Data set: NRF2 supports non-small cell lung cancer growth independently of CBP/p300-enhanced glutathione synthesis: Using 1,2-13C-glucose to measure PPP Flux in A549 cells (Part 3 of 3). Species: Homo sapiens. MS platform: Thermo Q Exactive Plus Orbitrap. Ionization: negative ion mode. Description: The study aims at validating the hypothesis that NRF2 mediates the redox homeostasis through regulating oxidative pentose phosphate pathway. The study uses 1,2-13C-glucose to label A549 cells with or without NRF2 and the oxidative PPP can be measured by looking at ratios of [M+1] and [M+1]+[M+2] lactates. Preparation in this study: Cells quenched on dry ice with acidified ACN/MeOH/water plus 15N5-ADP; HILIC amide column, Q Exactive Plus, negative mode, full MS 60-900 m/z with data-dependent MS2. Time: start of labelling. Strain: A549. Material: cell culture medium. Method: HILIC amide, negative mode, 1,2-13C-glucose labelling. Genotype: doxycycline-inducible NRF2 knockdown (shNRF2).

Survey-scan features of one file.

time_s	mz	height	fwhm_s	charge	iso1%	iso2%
155	132.867	2.0e5	32	-	-	-
155	178.026	8.2e4	3	-	-	-
156	127.000	1.0e6	4	-	-	-
156	157.036	8.7e5	4	-	-	-
156	248.846	3.3e5	6	-	-	-
156	179.037	8.2e5	16	-	-	-
156	215.023	6.2e5	4	1	6	37
156	179.046	1.2e5	5	-	-	-
156	127.000	1.0e6	5	-	-	-
156	242.043	5.6e5	22	-	-	-
156	357.062	1.9e5	3	1	31	-
156	239.068	7.5e4	5	-	-	-
157	125.899	1.0e5	4	-	-	-
157	116.971	1.2e5	6	-	-	-
157	131.025	1.2e5	4	-	-	-
157	181.071	1.6e5	4	-	-	-
158	121.049	7.9e4	3	-	-	-
159	249.100	3.1e5	6	-	-	-
159	300.182	3.0e5	3	-	-	-
159	116.024	1.6e5	14	-	-	-
160	136.060	5.3e5	3	-	-	-
160	169.877	2.8e5	30	-	-	-
160	131.070	1.0e5	6	-	-	-
160	125.899	1.3e5	3	-	-	-
160	116.933	2.0e5	3	-	-	-
161	119.016	1.2e6	2	-	-	-
161	215.067	9.7e5	9	1	10	-
161	248.846	3.1e5	6	-	-	-
162	116.971	1.2e5	2	-	-	-
162	300.067	8.2e4	7	-	-	-
163	119.016	1.2e6	4	-	-	-
163	151.025	6.8e5	3	1	7	-
163	298.070	1.6e5	6	-	-	-
163	325.089	4.8e5	7	-	-	-
163	103.039	2.5e5	3	-	-	-
163	214.021	1.4e5	3	-	-	-
163	116.971	1.3e5	3	-	-	-
164	171.077	1.5e5	10	-	-	-
164	326.092	9.7e4	6	-	-	-
164	135.970	7.2e5	14	-	-	-
164	286.912	3.4e5	50	-	-	-
164	118.926	1.8e5	32	-	-	-
164	125.899	1.3e5	4	-	-	-
164	249.100	2.9e5	5	-	-	-
164	60.031	1.6e5	6	-	-	-
164	288.909	1.6e5	28	-	-	-
164	189.040	1.0e5	2	-	-	-
164	203.022	7.8e4	5	-	-	-
166	127.000	1.2e6	2	-	-	-
166	117.927	6.6e5	12	-	-	-
166	172.097	2.0e5	3	-	-	-
166	354.086	1.1e5	12	-	-	-
166	125.899	1.0e5	3	-	-	-
167	125.899	1.1e5	4	-	-	-
167	116.933	2.2e5	2	-	-	-
167	112.984	5.9e5	39	-	-	-
167	225.113	3.0e5	4	1	18	-
167	248.846	2.8e5	9	-	-	-
167	203.990	9.9e4	5	-	-	-
167	127.000	1.3e6	3	-	-	-
167	130.991	8.1e5	15	-	-	-
167	140.985	6.6e5	5	-	-	-
167	117.927	6.6e5	2	-	-	-
167	142.974	1.4e5	30	-	-	-
168	100.932	4.2e5	3	-	-	-
168	188.971	2.8e5	3	-	-	-
168	144.922	1.5e5	3	-	-	-
168	122.975	1.4e5	35	-	-	-
168	101.932	8.6e4	2	-	-	-
168	61.020	1.6e5	2	-	-	-
168	105.018	1.5e5	4	-	-	-
168	91.002	1.2e5	3	-	-	-
168	251.059	8.0e4	5	-	-	-
168	202.987	1.2e6	62	-	-	-
168	95.975	9.8e4	2	-	-	-
169	127.000	1.3e6	3	-	-	-
169	165.022	1.6e5	8	-	-	-
169	99.924	9.3e4	20	-	-	-
170	249.096	1.8e5	2	-	-	-
170	157.122	3.2e5	19	-	-	-
170	119.016	1.2e6	1	-	-	-
171	91.049	6.9e5	2	-	-	-
171	160.934	1.9e5	46	-	-	-
171	125.899	1.9e5	3	-	-	-
171	134.063	1.8e5	2	-	-	-
171	309.033	1.3e5	2	-	-	-
171	220.045	1.2e5	2	-	-	-
171	217.071	1.1e5	3	-	-	-
171	119.016	1.3e6	3	-	-	-
171	82.029	1.8e5	40	-	-	-
172	86.023	1.2e5	13	-	-	-
172	129.029	2.1e5	12	-	-	-
172	116.930	1.2e5	1	-	-	-
172	116.971	1.4e5	7	-	-	-
172	248.994	7.8e4	11	-	-	-
172	249.100	2.7e5	12	-	-	-
172	137.985	1.2e5	2	-	-	-
172	188.981	8.0e4	2	-	-	-
173	117.927	8.5e5	4	-	-	-
173	91.029	6.8e5	16	1	9	-
173	116.933	2.8e5	6	-	-	-
173	135.019	1.1e5	26	-	-	-
173	142.040	8.7e4	3	-	-	-
173	248.956	1.3e5	32	-	-	-
173	127.000	1.3e6	4	-	-	-
173	99.008	1.2e5	15	-	-	-
174	125.899	1.4e5	3	-	-	-
174	117.927	7.9e5	2	-	-	-
175	248.843	2.3e5	5	-	-	-
175	125.899	1.2e5	3	-	-	-
175	140.985	3.4e5	2	-	-	-
176	144.029	1.9e5	12	-	-	-
176	211.170	9.5e4	14	-	-	-
176	215.128	9.5e4	3	-	-	-
176	95.980	7.8e4	11	-	-	-
177	116.933	2.2e5	2	-	-	-
177	218.103	4.9e5	2	-	-	-
177	281.099	1.9e5	3	-	-	-
177	152.046	8.9e4	7	-	-	-
178	128.009	7.1e4	38	-	-	-
178	117.927	9.2e5	3	-	-	-
178	183.015	3.0e5	2	-	-	-
178	125.899	1.9e5	4	-	-	-
179	145.050	1.8e5	8	-	-	-
179	105.045	7.4e4	6	-	-	-
179	289.102	8.9e5	2	1	18	4
179	333.092	2.8e5	3	1	25	-
179	190.883	1.5e5	41	-	-	-
179	116.971	1.3e5	6	-	-	-
180	119.016	1.4e6	7	-	-	-
180	307.112	1.9e5	3	1	21	-
180	117.927	9.5e5	3	-	-	-
181	135.970	6.4e5	8	-	-	-
181	130.991	5.7e5	19	-	-	-
181	110.035	1.6e5	24	-	-	-
181	171.027	2.3e5	11	-	-	-
182	116.933	2.4e5	1	-	-	-
182	369.097	1.1e5	13	-	-	-
183	159.058	6.4e5	2	-	-	-
183	248.846	2.6e5	8	-	-	-
183	174.001	9.5e4	10	-	-	-
183	114.064	8.2e4	2	-	-	-
183	112.014	1.5e5	51	-	-	-
183	171.946	1.2e5	7	-	-	-
183	148.906	8.8e4	20	-	-	-
183	119.016	1.3e6	2	-	-	-
183	140.985	3.8e5	35	-	-	-
183	262.989	1.1e5	9	-	-	-
183	202.996	8.5e4	3	-	-	-
183	297.243	8.1e4	3	-	-	-
184	90.026	2.8e5	11	-	-	-
184	144.066	1.2e5	2	-	-	-
184	116.933	2.3e5	3	-	-	-
184	247.013	9.0e4	11	-	-	-
185	117.927	1.0e6	4	-	-	-
185	125.899	1.6e5	6	-	-	-
185	239.201	8.7e4	26	-	-	-
185	140.961	7.2e4	2	-	-	-
186	341.084	8.1e4	4	-	-	-
186	121.040	2.7e5	5	-	-	-
186	243.062	1.3e5	3	-	-	-
186	125.899	1.7e5	3	-	-	-
186	102.018	9.2e4	3	-	-	-
187	117.927	1.2e6	3	-	-	-
187	88.003	1.8e5	3	-	-	-
187	433.068	1.5e5	5	1	23	-
187	192.883	1.3e5	43	-	-	-
188	292.892	9.3e4	4	-	-	-
188	135.970	5.9e5	63	-	-	-
188	157.122	3.0e5	8	-	-	-
188	201.113	1.3e5	3	-	-	-
188	151.060	8.0e4	3	-	-	-
188	164.071	9.3e5	6	1	13	-
188	115.039	4.9e5	15	-	-	-
188	249.100	2.4e5	8	-	-	-
188	125.899	1.7e5	3	-	-	-
188	283.078	1.0e5	2	-	-	-
188	129.018	9.4e4	8	-	-	-
188	141.070	7.2e4	9	-	-	-
189	182.031	1.2e6	2	1	6	-
189	139.025	1.1e5	2	-	-	-
189	116.969	8.5e4	11	-	-	-
189	171.065	3.9e5	2	-	-	-
189	128.034	2.0e5	3	-	-	-
189	127.075	1.0e5	3	-	-	-
189	127.947	9.0e4	5	-	-	-
189	200.986	1.0e5	2	-	-	-
189	96.968	9.6e4	20	-	-	-
189	116.923	7.8e4	3	-	-	-
190	125.899	1.8e5	8	-	-	-
190	221.030	1.4e5	6	-	-	-
190	116.971	9.3e4	10	-	-	-
191	339.327	7.3e4	6	-	-	-
191	212.090	2.0e5	4	-	-	-
191	127.000	9.9e5	1	-	-	-
191	173.045	1.2e5	3	-	-	-
191	197.092	1.4e5	32	-	-	-
191	103.002	1.1e5	5	-	-	-
191	370.080	7.5e4	5	-	-	-
191	155.946	7.1e4	31	-	-	-
